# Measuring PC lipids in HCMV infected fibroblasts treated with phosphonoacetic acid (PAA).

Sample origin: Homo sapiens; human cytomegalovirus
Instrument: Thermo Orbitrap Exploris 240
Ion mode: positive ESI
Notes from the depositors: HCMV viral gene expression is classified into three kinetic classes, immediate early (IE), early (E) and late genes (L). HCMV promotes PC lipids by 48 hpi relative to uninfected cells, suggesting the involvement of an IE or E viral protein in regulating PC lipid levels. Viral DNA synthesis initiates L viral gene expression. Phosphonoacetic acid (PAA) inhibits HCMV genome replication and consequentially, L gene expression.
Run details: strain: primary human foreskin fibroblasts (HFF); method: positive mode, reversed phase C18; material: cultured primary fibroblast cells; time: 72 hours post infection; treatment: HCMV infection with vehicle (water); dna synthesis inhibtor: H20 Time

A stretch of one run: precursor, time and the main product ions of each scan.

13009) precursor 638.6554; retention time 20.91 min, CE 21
mz         rel_int
75.9650    11
84.0416    12
88.9326    10
102.1276   100
115.0293   14
140.1296   10
202.1735   11
224.2493   11
359.0989   11
425.9176   13
453.9963   12
521.3654   10

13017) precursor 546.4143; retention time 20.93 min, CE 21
mz         rel_int
65.9290    30
87.0007    30
116.0341   35
142.0137   29
156.1381   100
158.9639   29
229.0804   43
368.7888   28
454.8146   29
468.4382   29

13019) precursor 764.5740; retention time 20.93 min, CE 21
mz         rel_int
102.1277   100
103.1312   28
112.1281   14
167.9865   14
182.9969   14
342.7011   13
725.3907   13

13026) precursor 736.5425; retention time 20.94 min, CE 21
mz         rel_int
89.8888    3
273.9711   3
293.3397   3
397.2209   4
402.3580   3
551.3297   11
607.3905   11
663.4532   18
705.5959   4
736.5419   100

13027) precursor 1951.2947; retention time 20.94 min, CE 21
mz         rel_int
188.9742   86
223.1390   93
246.9910   78
253.9560   84
305.4983   97
435.9937   100
457.4083   97
564.5018   88
913.1470   86
1112.4973  99
1808.8590  98

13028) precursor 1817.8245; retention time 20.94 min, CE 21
mz         rel_int
160.5361   78
214.8900   74
247.3997   100
251.5729   76
331.2279   73
406.8139   72
439.0917   94
733.3600   88
963.5455   79

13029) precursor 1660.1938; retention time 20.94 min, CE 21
mz         rel_int
156.4988   79
172.6991   87
178.9882   91
279.9223   84
301.8918   80
324.2353   82
473.0566   81
603.4696   91
659.2816   88
766.6096   87
924.9512   82
1137.3547  100
1315.1052  87

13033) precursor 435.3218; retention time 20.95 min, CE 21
mz         rel_int
89.1099    38
221.9557   41
251.7473   32
386.2767   38
435.3244   100

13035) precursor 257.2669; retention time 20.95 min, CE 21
mz         rel_int
64.0843    1
79.0701    1
94.9790    1
120.9885   1
130.9819   1
177.9294   1
195.0125   2
196.0047   2
223.8466   1
257.2668   100

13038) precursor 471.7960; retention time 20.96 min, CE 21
mz         rel_int
73.9232    62
79.9990    59
88.1120    61
102.1277   93
126.9171   65
175.9073   60
249.1340   61
269.2152   59
303.2193   61
323.3718   62
355.3208   61
413.2672   100

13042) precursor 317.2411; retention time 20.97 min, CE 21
mz         rel_int
73.9977    8
102.1276   100
187.1414   8
247.8534   8

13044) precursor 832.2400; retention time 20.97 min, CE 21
mz         rel_int
170.1907   20
184.8315   7
221.0843   10
238.9876   8
281.0512   13
299.0614   19
355.0704   60
359.0287   13
415.0385   11
429.0914   9
491.9289   7
580.8964   8
590.7368   7
596.6891   8
832.2397   100

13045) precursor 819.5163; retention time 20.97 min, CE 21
mz         rel_int
120.9608   72
126.9743   81
156.1748   100
166.0533   74
338.3022   80
724.6787   82

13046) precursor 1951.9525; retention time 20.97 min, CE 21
mz         rel_int
150.8859   71
153.3475   62
159.4666   62
213.5066   75
221.7977   68
231.7079   79
257.4697   68
394.3963   67
540.6619   89
1662.9409  100
1797.5217  92

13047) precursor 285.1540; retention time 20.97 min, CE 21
mz         rel_int
116.9662   44
156.9976   8
159.0130   62
199.0447   8
201.0602   42
241.0915   24
243.1069   78
266.1893   6
285.1539   100

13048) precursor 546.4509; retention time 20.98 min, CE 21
mz         rel_int
64.9775    41
69.9212    36
114.9738   37
125.0328   39
134.1115   37
156.1383   100
325.9032   39
533.6846   42

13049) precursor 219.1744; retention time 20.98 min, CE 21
mz         rel_int
50.3013    2
62.5111    2
67.6301    2
68.4760    2
71.2963    2
78.1986    2
78.8537    2
97.5166    2
155.1159   2
219.1742   100

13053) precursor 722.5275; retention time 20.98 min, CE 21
mz         rel_int
95.9297    2
100.9065   3
143.0444   2
175.0072   3
471.9984   3
495.2633   9
551.3278   22
607.3898   30
625.3218   3
663.4531   29
685.4266   2
715.3713   3
722.5266   100

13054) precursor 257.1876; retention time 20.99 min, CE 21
mz         rel_int
195.0128   2
196.0056   1
257.1875   100

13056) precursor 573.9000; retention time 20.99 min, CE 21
mz         rel_int
92.9277    94
110.4497   90
116.4535   84
121.9051   90
127.4785   80
141.2817   100
399.3795   84

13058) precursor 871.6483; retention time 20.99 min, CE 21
mz         rel_int
209.2013   100
291.7782   10
590.1956   11
625.0220   10

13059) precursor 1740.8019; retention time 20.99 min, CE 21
mz         rel_int
152.6529   79
176.1745   83
241.6179   78
290.7326   82
366.7033   97
493.6069   100
537.4276   86

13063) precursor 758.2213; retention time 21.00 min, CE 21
mz         rel_int
91.0576    3
149.0447   7
221.0846   7
225.0429   9
233.7614   3
239.0957   6
281.0518   12
299.0617   27
341.0174   9
355.0701   15
359.0286   13
415.0365   11
429.0891   12
480.7358   3
503.1075   9
563.2452   3
637.0969   3
758.2211   100

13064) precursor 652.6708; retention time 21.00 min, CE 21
mz         rel_int
77.9227    7
88.1121    100
89.0032    6
96.9216    6
102.0708   7
136.8327   6
432.1756   8
453.7414   8
652.6710   24

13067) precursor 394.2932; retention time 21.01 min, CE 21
mz         rel_int
150.0258   44
151.0282   36
209.1167   100
347.0877   35
392.4612   32

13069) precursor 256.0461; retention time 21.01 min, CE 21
mz         rel_int
125.1075   12
194.0093   62
256.0461   100

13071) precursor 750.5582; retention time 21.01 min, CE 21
mz         rel_int
88.1120    100
750.5583   57

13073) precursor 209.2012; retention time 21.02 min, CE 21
mz         rel_int
149.0233   4
167.0340   1
209.2010   100

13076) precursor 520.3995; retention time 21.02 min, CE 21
mz         rel_int
60.9216    76
96.8631    79
102.1274   82
131.8980   100
247.9209   89
453.0397   77

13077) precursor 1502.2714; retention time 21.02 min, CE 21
mz         rel_int
215.4375   85
272.1534   91
592.7419   90
992.7416   94
1166.2557  100

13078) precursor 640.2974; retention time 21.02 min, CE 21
mz         rel_int
88.1170    17
102.1277   100
108.0303   16
333.7083   17
342.8482   16
442.2962   16
501.8766   15

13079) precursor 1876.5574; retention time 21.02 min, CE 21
mz         rel_int
180.1502   86
227.3394   97
227.3923   92
254.9914   89
304.5589   91
462.0636   82
1282.3174  96
1593.6666  94
1752.1218  100

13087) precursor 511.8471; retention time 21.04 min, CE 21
mz         rel_int
59.0460    43
90.9622    41
132.0422   51
133.0858   71
327.2011   100
383.0022   49
424.8022   45
428.5258   42
448.2358   43

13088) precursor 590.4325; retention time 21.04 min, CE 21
mz         rel_int
102.1277   100
119.1199   14
172.8970   13
257.2971   12
330.8449   22
496.3576   12

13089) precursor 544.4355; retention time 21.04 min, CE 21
mz         rel_int
113.8609   63
135.0640   69
157.1684   72
158.9641   100
173.9415   80
218.8421   82
222.9998   74
227.0827   88
361.8255   85
451.8663   85

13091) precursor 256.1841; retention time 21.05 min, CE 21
mz         rel_int
125.1072   1
194.0093   4
256.1840   100

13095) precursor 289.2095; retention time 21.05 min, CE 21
mz         rel_int
51.0425    11
64.6520    13
72.1747    11
73.9177    12
88.1121    100
99.1613    13
111.2966   12
116.6236   12
119.3533   14
131.7643   13
142.2366   12

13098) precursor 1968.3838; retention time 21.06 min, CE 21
mz         rel_int
172.0463   76
185.6919   91
189.1614   71
198.1613   69
244.8115   76
427.8459   71
431.0092   72
851.8157   79
894.4745   100
1135.8552  72
1713.2845  80
1733.5266  80
1795.0483  90

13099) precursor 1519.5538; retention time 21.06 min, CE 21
mz         rel_int
183.1962   78
198.3625   85
214.4646   77
227.9366   97
237.3636   69
278.0959   74
354.3737   87
448.3696   100
936.6149   76
1202.3424  88
1342.3401  100
1419.8356  81

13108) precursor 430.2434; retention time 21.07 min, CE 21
mz         rel_int
60.0809    21
64.9774    14
68.8927    7
69.9714    8
87.0987    7
98.9846    13
158.9640   100
164.1604   6
195.9458   6
202.0898   12
430.2430   71

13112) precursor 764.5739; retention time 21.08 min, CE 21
mz         rel_int
102.1276   100
764.5735   37

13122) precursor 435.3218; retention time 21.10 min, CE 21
mz         rel_int
52.6177    23
60.8752    20
94.3955    30
112.3607   24
120.7820   22
127.1285   21
155.4482   24
198.2887   22
237.3080   25
251.9556   25
435.3261   100

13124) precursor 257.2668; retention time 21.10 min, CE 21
mz         rel_int
52.9582    1
111.8596   1
173.0284   1
195.0124   4
211.1880   1
217.1061   1
238.1052   1
257.2668   100

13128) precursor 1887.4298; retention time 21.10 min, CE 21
mz         rel_int
151.7270   79
168.9957   88
189.1322   73
361.6169   67
370.2042   80
506.0552   89
603.2059   75
757.3378   87
1227.5449  86
1344.7352  88
1396.1182  82
1653.8231  100
1719.9059  96

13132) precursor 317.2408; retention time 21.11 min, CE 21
mz         rel_int
72.9147    8
102.1277   100
107.0542   9

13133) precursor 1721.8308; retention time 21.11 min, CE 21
mz         rel_int
183.8158   84
191.1309   76
194.4432   100
247.1777   90
319.1682   83
607.0925   94
785.8333   92

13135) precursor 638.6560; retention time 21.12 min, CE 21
mz         rel_int
102.1277   100
103.1312   12
286.7516   12
538.5359   17
566.1386   12

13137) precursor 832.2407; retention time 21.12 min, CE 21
mz         rel_int
147.0783   7
149.0450   13
162.0634   6
213.8889   6
221.0846   9
239.0948   8
281.0503   8
299.0618   23
355.0701   59
359.0285   7
415.0365   14
429.0863   9
471.5316   6
832.2381   100

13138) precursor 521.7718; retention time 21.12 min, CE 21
mz         rel_int
76.0757    29
114.1429   27
140.9588   28
270.9962   28
330.8447   100
342.8766   31
372.1296   38
521.7726   81

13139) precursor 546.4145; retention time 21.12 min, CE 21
mz         rel_int
120.9055   28
135.0807   27
146.9123   28
156.1385   100

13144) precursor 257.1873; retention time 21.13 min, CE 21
mz         rel_int
56.0356    1
70.0669    1
96.0997    1
98.9505    1
104.1446   1
130.9823   1
167.1101   1
186.0228   1
195.0124   2
201.8621   1
257.1876   100

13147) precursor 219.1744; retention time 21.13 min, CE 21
mz         rel_int
57.0399    2
119.9131   2
139.9605   2
219.1743   100

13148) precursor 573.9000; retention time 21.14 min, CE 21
mz         rel_int
102.1277   92
148.1677   68
167.9175   68
193.9683   77
226.0051   76
230.9015   79
246.2491   80
264.3076   88
347.6930   72
364.7624   75
406.9481   82
436.8141   79
474.6685   100
507.6891   76
537.2360   88

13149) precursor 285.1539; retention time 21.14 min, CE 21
mz         rel_int
78.8763    7
91.9124    7
116.9660   46
159.0132   44
196.0032   7
201.0604   60
241.0914   25
243.1071   84
285.1537   100

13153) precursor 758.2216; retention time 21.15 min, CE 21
mz         rel_int
149.0448   10
167.0556   4
185.7854   4
221.0842   4
225.0429   5
239.0949   8
281.0511   15
295.1042   4
299.0616   31
341.0172   5
353.0573   3
355.0695   13
359.0275   14
415.0368   17
429.0880   23
503.1066   10
632.3728   3
758.2205   100

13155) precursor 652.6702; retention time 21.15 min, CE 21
mz         rel_int
74.9468    6
88.1120    100
123.9068   7
143.1409   7
154.0480   7
303.0862   7
388.8996   7
565.5665   16
652.6700   28

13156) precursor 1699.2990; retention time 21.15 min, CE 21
mz         rel_int
171.0510   80
192.4984   94
220.5613   78
324.4290   87
1202.8022  99
1342.9287  100
1608.1379  93

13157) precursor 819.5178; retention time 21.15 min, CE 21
mz         rel_int
86.0695    46
102.1277   50
138.8451   44
139.8523   41
156.1748   100
259.7440   42
263.1900   40
304.3727   54
496.7518   46
504.4188   47
537.9251   46

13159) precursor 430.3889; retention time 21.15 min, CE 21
mz         rel_int
60.0809    16
64.9774    11
98.9841    7
158.9640   100
312.1887   6
322.3724   6
339.7606   5
408.4643   6
430.3883   17

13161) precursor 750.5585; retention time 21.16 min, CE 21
mz         rel_int
88.1120    100
750.5583   54

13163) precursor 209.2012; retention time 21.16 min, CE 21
mz         rel_int
149.0233   4
167.0340   1
209.2010   100

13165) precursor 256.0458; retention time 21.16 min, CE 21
mz         rel_int
88.0756    9
125.1074   12
194.0091   67
256.0459   100

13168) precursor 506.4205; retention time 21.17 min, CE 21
mz         rel_int
81.0872    89
86.9012    94
116.8794   83
127.8367   100
176.1371   86
213.2290   92
225.2445   78

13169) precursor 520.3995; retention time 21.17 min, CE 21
mz         rel_int
58.9161    70
80.0602    72
102.1281   100
149.8459   67
277.1207   73

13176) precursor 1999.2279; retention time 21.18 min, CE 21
mz         rel_int
172.4740   97
176.9028   84
177.0057   84
232.3867   100
363.4186   85
556.3595   98
874.9564   93
1152.7445  97

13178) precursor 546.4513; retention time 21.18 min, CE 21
mz         rel_int
119.8682   33
156.1382   100
418.8202   39

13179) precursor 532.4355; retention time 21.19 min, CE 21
mz         rel_int
61.9588    23
75.9771    26
107.1131   26
116.9105   23
142.1228   100
146.1348   22
168.1854   25
208.7684   29
238.0399   26
329.1570   24
348.1035   25
380.9518   25

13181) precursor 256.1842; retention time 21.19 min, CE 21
mz         rel_int
125.1071   1
194.0093   4
256.1840   100

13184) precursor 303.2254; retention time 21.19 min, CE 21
mz         rel_int
88.1121    18
102.1277   100
153.0834   6

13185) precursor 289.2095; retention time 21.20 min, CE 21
mz         rel_int
55.9997    9
84.9519    9
88.1120    100
92.9096    9
94.9890    9
98.9752    10
252.0457   10

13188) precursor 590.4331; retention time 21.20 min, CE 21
mz         rel_int
62.9993    15
67.0462    14
98.1318    12
102.1275   100
158.9646   14
202.0898   28
307.0375   13
330.8453   25
498.3844   14
590.4319   18

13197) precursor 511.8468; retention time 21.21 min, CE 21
mz         rel_int
89.0599    89
106.0068   68
112.8781   66
133.0860   82
185.1562   68
204.1742   67
268.1603   71
327.2015   100
373.1763   72

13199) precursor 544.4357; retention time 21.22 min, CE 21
mz         rel_int
83.8770    90
210.1285   83
227.0833   100
235.2398   61
256.2089   64

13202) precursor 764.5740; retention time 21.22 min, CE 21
mz         rel_int
102.1276   100
764.5740   34
